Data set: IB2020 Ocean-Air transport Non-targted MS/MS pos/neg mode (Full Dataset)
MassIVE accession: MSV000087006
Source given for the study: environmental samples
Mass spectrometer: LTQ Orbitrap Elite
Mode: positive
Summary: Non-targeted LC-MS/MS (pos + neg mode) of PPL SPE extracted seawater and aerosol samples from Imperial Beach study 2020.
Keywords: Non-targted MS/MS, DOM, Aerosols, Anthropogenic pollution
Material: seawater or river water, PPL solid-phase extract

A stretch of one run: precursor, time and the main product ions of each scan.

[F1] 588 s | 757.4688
757.4664 | 1.000
757.5842 | 0.032
757.6375 | 0.034

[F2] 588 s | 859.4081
739.4551 | 0.008
740.4532 | 0.006
859.4036 | 1.000

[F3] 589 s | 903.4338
783.4785 | 0.014
903.4296 | 1.000

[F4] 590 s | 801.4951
801.4918 | 1.000
801.6179 | 0.028
801.6769 | 0.029

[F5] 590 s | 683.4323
683.4302 | 1.000
683.5767 | 0.031

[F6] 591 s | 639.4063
639.4043 | 1.000

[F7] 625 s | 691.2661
95.0850 | 0.017
123.1161 | 0.011
135.1163 | 0.012
184.0721 | 0.019
237.2200 | 0.012
238.2227 | 0.011
287.1442 | 0.019
415.0565 | 0.035
549.3355 | 0.105
549.4799 | 0.011
550.4874 | 0.112
563.3519 | 1.000
691.2595 | 0.011

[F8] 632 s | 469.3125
81.0691 | 0.687
89.0588 | 0.712
95.0843 | 1.000
107.0841 | 0.940
109.0998 | 0.752
121.0998 | 0.794
133.1002 | 0.730
147.1152 | 0.764
159.1155 | 0.772
161.1305 | 0.940
199.1458 | 0.810
213.1241 | 0.761
389.1286 | 0.739
437.2973 | 0.895

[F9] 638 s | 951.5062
91.0370 | 0.039
97.0265 | 0.038
243.0818 | 0.037
347.0924 | 0.234
365.1034 | 0.086
405.1343 | 0.848
406.1377 | 0.114
515.2582 | 0.578
516.2607 | 0.226
677.3099 | 1.000
678.3127 | 0.373
789.4505 | 0.085
790.4492 | 0.049
951.4998 | 0.426

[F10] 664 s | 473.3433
473.2284 | 0.108
473.3419 | 1.000

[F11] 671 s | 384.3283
61.0074 | 0.064
69.0996 | 0.055
104.9468 | 0.051
107.0213 | 0.062
164.9492 | 0.054
183.0327 | 0.063
184.0379 | 0.051
262.2855 | 0.058
308.0812 | 0.062
319.3003 | 0.115
327.0753 | 0.059
328.0796 | 0.174
384.3270 | 1.000

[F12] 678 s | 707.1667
197.0770 | 0.065
211.0928 | 0.053
235.0330 | 0.046
279.0579 | 0.058
355.2792 | 0.113
356.2833 | 0.102
399.3073 | 0.085
400.3100 | 0.109
423.1974 | 0.139
435.2417 | 0.051
436.2489 | 0.051
519.3627 | 0.132
533.3765 | 0.103
707.1651 | 1.000
